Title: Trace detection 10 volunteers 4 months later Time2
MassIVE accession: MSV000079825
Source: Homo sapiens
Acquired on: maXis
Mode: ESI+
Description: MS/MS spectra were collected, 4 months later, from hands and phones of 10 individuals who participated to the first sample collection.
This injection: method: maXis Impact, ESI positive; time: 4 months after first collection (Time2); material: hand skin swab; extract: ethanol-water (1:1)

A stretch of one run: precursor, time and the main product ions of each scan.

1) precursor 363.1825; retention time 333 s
89.064 15
105.068 16
159.084 13
165.076 17
176.114 14
179.098 12
201.186 14
211.141 18
212.886 13
231.125 21
247.101 13
249.138 15
251.049 13
259.218 13
273.173 18
282.184 8
283.228 100
284.221 54
286.129 15
292.040 14
297.154 14
303.171 15
305.083 14
314.001 9
316.227 12
317.173 10
321.141 18
322.158 9
323.137 14
323.198 11
341.137 11
343.253 12
360.345 14
361.158 19
361.241 14
361.316 8

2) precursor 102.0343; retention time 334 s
78.879 18
79.018 81
84.960 13
87.937 16
88.024 100
88.105 2
91.028 25
97.025 14
99.003 9
100.032 11
100.091 4

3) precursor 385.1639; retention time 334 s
95.092 27
99.045 23
109.061 25
115.092 26
116.068 22
123.119 22
128.030 23
136.926 27
139.117 23
195.121 22
218.100 23
229.955 31
245.078 27
247.063 21
254.063 23
265.180 23
267.164 22
272.066 21
282.267 23
295.133 23
333.174 26
339.338 26
341.128 47
343.126 21
345.199 22
359.146 27
361.180 24
362.172 21
362.270 23
364.146 29
365.128 21
367.315 21
369.269 39
383.287 23
383.324 42
385.166 100

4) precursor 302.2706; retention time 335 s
120.099 12
143.105 3
163.034 5
170.053 6
173.051 5
195.035 5
220.899 3
225.286 3
226.217 100
226.971 3
227.217 18
228.229 4
228.822 4
239.043 5
244.141 4
256.958 4
269.142 7
273.071 5
283.287 8
284.002 3
284.296 5
285.275 4
300.257 4
300.294 4
300.339 3
302.267 21

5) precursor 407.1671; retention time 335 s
83.082 4
95.080 5
95.096 6
130.999 5
155.143 3
184.038 4
199.169 8
223.111 5
233.932 4
241.081 4
292.268 4
319.161 4
323.137 3
327.253 7
327.780 4
331.143 5
333.163 4
337.104 10
340.255 4
341.346 4
348.313 4
350.340 4
351.130 5
362.995 4
368.143 4
370.802 3
373.212 4
374.675 4
375.222 4
376.324 9
377.361 4
381.694 5
383.159 4
401.145 5
405.229 5
407.168 100

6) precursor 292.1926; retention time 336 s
84.958 36
91.055 100
92.058 47
139.084 50
141.169 22
149.102 43
200.123 39
212.097 48
220.130 58
225.044 43
229.201 37
237.881 5
238.846 28
248.009 28
257.134 54
271.072 35
272.161 39

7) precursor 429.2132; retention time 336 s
86.104 15
99.044 100
113.058 39
144.068 18
160.947 16
171.134 15
177.114 16
188.039 15
189.042 14
216.001 20
225.107 19
226.097 16
227.130 15
241.146 18
264.099 14
315.131 17
317.130 14
326.300 16
348.197 16
349.291 15
361.234 25
363.048 14
369.236 13
376.318 21
377.156 16
384.118 14
384.184 14
385.097 13
387.154 17
395.238 16
395.283 16
403.716 16
404.192 14
409.676 18
419.234 14
427.349 23

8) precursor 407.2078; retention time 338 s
135.120 6
136.921 5
147.116 7
149.856 7
150.134 5
162.095 6
179.032 6
182.080 5
195.118 6
195.953 5
199.173 9
201.969 5
207.124 6
220.042 5
225.077 5
226.213 6
232.128 6
235.206 5
240.245 6
257.035 5
269.231 6
271.122 5
293.212 6
321.144 6
327.251 100
328.255 19
337.101 14
350.345 7
353.244 6
360.368 5
362.707 5
376.309 5
376.331 5
377.334 6
387.182 7
407.208 28

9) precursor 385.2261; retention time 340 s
133.087 40
136.919 44
151.092 30
189.127 41
191.061 45
199.030 34
207.210 37
226.157 34
239.240 42
242.116 56
259.180 38
261.087 43
267.229 42
269.130 35
282.272 38
283.295 42
287.218 40
288.210 35
305.270 100
306.155 51
321.319 50
323.113 40
323.313 45
326.247 33
326.297 31
338.338 36
341.233 45
342.697 56
361.245 31
366.202 40
379.095 35
383.182 33
383.284 40
383.311 62
383.350 36
385.231 45

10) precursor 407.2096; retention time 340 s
133.101 60
137.131 47
163.062 40
179.056 62
198.996 39
199.169 36
225.104 39
242.087 59
243.166 38
245.056 49
258.287 45
261.167 52
287.190 61
303.178 39
309.164 37
327.249 100
328.252 38
333.312 39
335.153 37
338.349 80
341.288 39
343.704 60
349.186 48
367.128 60
368.151 47
369.137 50
371.132 53
371.235 39
376.322 39
385.145 72
385.223 44
394.149 50
405.257 47
405.310 39

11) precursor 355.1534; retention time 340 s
86.106 5
119.081 4
123.002 4
142.939 20
170.199 4
188.156 4
190.984 5
195.099 4
197.114 4
243.215 4
245.140 4
259.254 6
261.229 5
262.240 4
263.234 4
271.102 4
271.177 4
301.120 4
303.192 5
310.313 4
313.183 16
313.378 5
316.185 4
319.094 5
322.705 5
331.195 29
332.203 9
333.185 6
335.168 5
338.225 4
351.148 4
353.271 4
355.154 100

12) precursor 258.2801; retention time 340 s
75.974 1
111.044 12
134.116 8
210.128 5
233.032 8
240.263 10
241.218 6
241.282 9
245.062 9
253.062 6
258.281 100

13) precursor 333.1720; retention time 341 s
86.103 5
125.017 13
149.063 3
152.150 7
194.080 15
209.110 12
216.883 13
229.141 10
233.066 17
241.026 5
244.107 13
250.161 14
251.302 6
253.213 100
253.246 9
253.781 5
254.213 24
255.213 13
255.312 4
263.240 11
271.204 10
291.184 14
293.232 9
295.113 16
301.096 15
311.763 12
313.174 16
314.189 16
316.192 11
326.157 15
331.161 14

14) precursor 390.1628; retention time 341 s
125.095 23
149.022 38
155.029 38
187.077 29
190.951 22
211.133 31
215.026 32
223.132 29
225.156 58
239.126 31
242.143 24
243.158 34
244.166 34
256.136 32
259.161 23
260.165 35
261.176 48
269.068 26
270.179 33
285.174 23
287.190 100
288.196 51
305.203 34
308.032 38
315.131 31
319.161 25
342.130 23
349.137 81
351.152 26
358.137 28
362.131 23
367.145 87
368.143 27
370.120 35
385.154 24
386.160 25

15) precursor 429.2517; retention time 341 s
85.099 13
113.067 28
125.090 13
133.087 13
138.971 12
183.172 12
223.135 17
223.156 11
224.143 12
225.152 19
226.172 10
237.072 11
242.161 12
243.159 45
255.156 13
261.187 10
269.177 29
270.183 13
287.190 41
288.190 12
305.197 12
325.191 14
341.126 12
349.143 50
349.220 14
349.295 18
350.134 20
350.191 16
367.148 100
385.160 36
386.155 15
390.166 11
405.169 11
422.709 13
426.199 11
427.138 14

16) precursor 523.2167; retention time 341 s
89.060 20
104.107 15
119.092 14
171.096 17
183.116 18
184.073 15
199.170 21
245.078 13
281.102 19
295.226 13
303.154 18
303.889 14
365.163 13
366.172 19
379.167 17
380.171 25
406.268 14
435.219 16
436.175 14
445.308 14
451.191 59
451.279 14
461.120 15
479.065 14
485.348 17
497.109 15
498.090 13
498.494 36
504.332 17
520.345 19
520.837 14
521.263 14
521.294 19
521.338 20
523.219 100

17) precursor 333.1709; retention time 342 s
131.084 7
171.010 10
189.045 9
191.111 11
222.176 8
253.213 100
253.252 11
253.740 2
254.220 8
255.219 6
255.945 4
255.973 3
258.124 11
273.101 8
284.293 10
291.181 8
293.123 6
293.219 9
294.263 10
314.181 4
314.319 7
319.051 9
323.198 9
329.974 9
331.179 12

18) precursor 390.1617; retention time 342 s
81.068 23
98.976 23
134.111 24
181.085 21
224.148 24
225.155 46
226.154 36
239.142 25
241.152 17
243.163 48
259.171 23
261.165 54
262.178 18
269.184 39
270.182 19
284.146 18
287.192 66
288.197 19
305.198 16
306.207 28
310.159 15
343.140 23
349.140 45
351.123 17
360.255 25
365.057 19
367.147 100
368.146 34
369.142 24
369.173 16
370.335 15
376.314 24
385.106 19
385.158 68
386.165 19
388.201 24

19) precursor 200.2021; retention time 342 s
76.038 21
85.108 18
102.091 19
141.001 6
145.979 2
148.020 15
158.961 12
159.081 18
176.982 20
177.096 19
178.114 9
178.973 23
188.091 18
194.935 22
200.201 100

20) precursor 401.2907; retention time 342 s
97.030 79
123.113 30
127.039 39
175.149 35
185.106 31
197.251 40
221.227 43
239.238 90
240.247 100
271.207 34
281.239 30
281.252 24
282.279 46
290.896 36
296.308 41
319.108 27
324.836 24
333.140 42
333.236 50
335.208 47
335.248 24
335.277 38
341.144 36
345.229 45
355.147 40
356.164 52
358.157 36
359.148 76
363.241 38
366.297 42
368.227 39
369.156 48
399.095 24
399.247 30
399.302 42
399.358 34

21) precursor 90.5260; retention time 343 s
78.996 29
79.017 57
88.023 100
89.008 29

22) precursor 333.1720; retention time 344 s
88.075 18
143.107 14
150.058 13
175.075 15
177.163 12
210.116 15
219.166 13
221.076 11
227.142 13
239.117 16
247.095 7
253.215 100
254.220 37
255.862 12
256.879 10
267.210 12
271.177 13
271.200 9
275.131 7
276.159 6
283.111 10
284.294 11
285.295 15
292.177 10
315.184 13
316.227 10
331.183 9

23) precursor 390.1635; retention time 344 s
131.070 33
151.035 29
201.070 28
211.110 30
211.141 31
219.078 28
223.141 35
225.146 30
241.146 28
242.152 34
244.175 36
253.211 30
256.104 40
259.155 48
261.175 29
261.200 44
267.161 35
269.176 34
275.171 40
287.190 68
321.142 30
333.156 31
349.137 28
349.178 35
357.717 29
367.154 55
367.193 34
368.157 41
369.139 69
370.698 33
373.189 33
374.147 31
380.786 51
383.182 31
385.160 100
386.176 64

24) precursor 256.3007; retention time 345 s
82.945 23
85.099 25
95.088 19
99.081 28
103.076 40
107.973 22
111.120 32
112.995 23
123.119 18
127.149 27
135.116 32
149.134 9
183.172 36
192.186 31
195.177 27
199.176 26
201.167 12
206.835 9
215.093 30
229.187 30
233.129 34
236.138 32
238.244 26
242.140 15
243.240 27
244.026 24
256.299 100

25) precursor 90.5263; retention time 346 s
78.897 10
79.019 48
88.024 100
88.109 9

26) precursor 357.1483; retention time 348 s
95.086 12
97.100 9
111.074 13
120.956 15
121.098 8
125.135 12
141.136 13
142.938 11
143.174 11
147.067 12
158.001 12
165.165 13
179.138 12
181.085 11
200.189 19
201.175 16
221.115 13
233.096 13
241.128 14
245.255 13
259.180 15
267.867 8
269.195 10
285.153 9
289.157 17
291.160 12
297.203 12
314.190 16
328.178 11
333.196 14
336.229 10
339.257 11
349.160 12
355.151 45
355.280 12
357.147 100

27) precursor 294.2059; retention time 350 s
95.088 23
97.102 13
112.024 16
147.029 19
151.074 16
164.037 13
170.994 17
173.129 12
179.107 15
182.201 2
192.986 10
197.195 21
217.214 12
223.052 12
226.097 26
226.950 17
228.031 5
230.118 7
235.093 16
242.204 8
246.913 17
247.211 10
254.209 12
255.232 11
257.147 19
257.191 13
263.175 5
265.252 12
267.291 13
274.062 14
275.203 24
278.220 15
283.151 15
294.202 100

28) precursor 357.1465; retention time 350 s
83.084 14
85.102 15
89.064 13
102.101 13
107.071 100
108.073 13
111.118 16
135.081 15
143.105 13
152.153 13
171.101 14
177.027 11
187.028 30
188.031 11
213.150 12
213.220 12
215.110 14
275.153 16
275.257 13
287.876 12
289.153 38
291.225 11
296.297 18
297.204 16
299.163 13
313.209 12
327.294 12
328.166 14
331.183 15
335.212 11
337.248 15
339.280 12
349.197 13
353.199 12
355.156 17
357.146 31

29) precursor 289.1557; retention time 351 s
98.974 3
127.915 3
130.999 3
144.983 2
147.101 2
150.015 2
177.028 7
178.027 3
202.977 5
205.070 4
220.178 3
233.091 20
234.090 3
234.112 4
235.103 5
236.178 5
239.077 3
243.166 3
247.151 5
248.072 4
251.113 4
257.080 4
268.151 4
271.187 3
277.159 4
284.348 6
284.811 5
285.151 4
285.770 2
289.155 100

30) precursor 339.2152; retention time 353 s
144.186 5
147.116 6
172.991 12
205.252 6
209.159 11
211.063 12
221.082 12
225.042 15
253.163 15
257.249 7
262.133 12
263.088 10
269.055 11
275.121 17
275.154 13
293.123 10
296.289 11
297.003 14
297.192 14
299.113 10
309.143 12
319.268 15
321.194 14
322.251 11
323.216 9
329.190 11
329.216 6
337.107 17
337.215 10
337.241 20
337.281 8
339.213 100

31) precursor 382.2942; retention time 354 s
97.028 5
97.049 7
97.104 5
99.047 6
109.096 7
127.041 8
129.054 6
130.056 6
138.139 5
142.090 6
173.153 5
184.076 7
211.011 5
232.061 8
239.236 9
240.226 6
242.025 4
244.175 4
250.063 5
254.250 5
260.155 8
292.136 5
298.250 6
315.180 5
320.282 6
323.141 6
327.704 6
338.343 15
343.143 4
356.998 8
361.177 5
365.271 6
366.267 7
376.210 7
380.247 9
382.293 100

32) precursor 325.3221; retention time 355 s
111.116 5
129.127 5
149.099 5
163.108 5
165.045 2
170.838 2
178.159 5
198.037 6
224.150 4
243.224 4
269.149 4
273.108 3
276.268 4
279.230 3
280.935 6
281.290 6
282.268 4
282.303 3
285.282 5
301.068 2
303.157 4
306.291 4
309.070 6
311.661 4
312.170 6
312.680 7
323.314 8
325.322 100

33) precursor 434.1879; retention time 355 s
154.932 56
166.070 45
223.134 40
223.151 46
225.155 40
241.148 41
243.165 36
269.180 93
287.197 42
297.237 76
302.281 50
313.204 37
319.225 42
321.151 36
322.140 40
323.177 43
331.214 50
332.216 53
350.184 38
356.220 41
357.235 88
373.232 39
377.198 37
377.226 58
391.254 36
393.163 100
393.224 41
393.280 46
394.158 46
396.170 41
402.865 49
411.176 70
412.170 87
412.246 41
432.189 55
432.280 46

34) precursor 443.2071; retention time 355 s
95.083 1
126.054 1
142.940 7
143.935 2
144.933 2
175.052 1
189.083 2
195.062 3
195.129 2
199.125 2
204.079 1
237.142 1
250.095 2
296.304 1
303.092 2
306.274 1
319.167 2
319.218 1
323.247 1
324.696 1
327.762 2
340.322 1
359.228 1
363.245 2
364.266 2
377.083 2
379.231 1
399.172 1
399.203 1
400.272 3
425.250 1
441.173 2
441.210 1
441.296 2
441.344 1
443.206 100

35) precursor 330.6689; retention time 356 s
98.977 13
110.975 9
119.085 7
131.038 7
148.018 7
170.030 7
170.999 9
182.033 11
182.998 7
191.038 13
194.996 7
201.010 11
219.020 14
229.123 7
233.093 16
237.039 8
238.135 7
257.108 7
261.030 23
265.145 8
279.039 10
280.143 14
289.155 37
290.155 9
291.038 11
295.193 12
309.206 7
310.154 100
310.215 7
310.829 9
311.158 10
313.210 9
319.160 52
319.661 32
328.181 7
330.669 19

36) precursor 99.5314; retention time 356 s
88.023 100
89.038 9
97.012 62

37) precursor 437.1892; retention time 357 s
95.084 26
126.067 25
142.064 27
143.110 32
194.116 25
223.139 56
225.150 66
243.163 97
249.095 29
251.065 25
251.156 33
261.188 29
267.285 32
269.176 28
287.197 34
315.219 33
331.216 77
351.227 33
355.155 30
356.243 28
357.235 83
359.249 35
363.257 29
371.128 28
375.243 66
378.735 28
389.292 29
394.157 25
404.353 26
412.174 30
414.169 27
417.500 34
435.219 28
435.273 30
435.373 36
437.189 100

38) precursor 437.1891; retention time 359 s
93.065 32
167.074 22
219.204 28
222.742 23
225.154 27
240.121 27
243.163 56
257.130 28
263.175 32
270.100 30
287.192 21
288.190 25
313.208 21
321.144 26
331.218 27
332.237 30
333.047 38
341.273 24
343.036 23
348.127 20
357.245 25
367.204 32
369.293 25
371.170 68
372.198 32
375.233 24
389.260 30
395.386 25
398.749 30
421.210 28
434.285 31
434.746 34
434.775 24
435.235 25
435.287 23
437.187 100

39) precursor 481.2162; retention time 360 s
95.084 7
133.085 9
171.112 9
189.042 7
213.997 7
223.153 8
225.156 14
233.084 9
241.148 7
242.158 7
243.167 15
261.170 12
269.179 28
285.184 9
287.191 16
313.213 7
313.318 7
331.217 13
349.231 7
358.229 16
375.239 20
399.233 8
401.257 37
402.265 8
402.354 8
405.143 9
406.721 8
419.269 19
420.288 8
440.266 10
443.202 8
445.295 8
450.248 8
466.327 8
479.274 10
481.214 100

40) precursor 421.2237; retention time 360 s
128.044 5
133.101 7
134.083 10
142.943 11
144.827 9
145.052 9
171.101 10
173.072 7
183.970 10
241.193 7
242.019 5
247.132 11
249.161 8
278.216 7
291.086 7
297.250 9
307.211 11
317.180 7
320.285 8
322.311 11
322.344 6
327.121 5
339.159 6
341.163 6
341.265 100
342.267 13
356.420 5
359.217 6
390.235 7
396.214 7
400.699 12
419.059 6
419.173 5
419.250 11
419.260 8
421.224 11
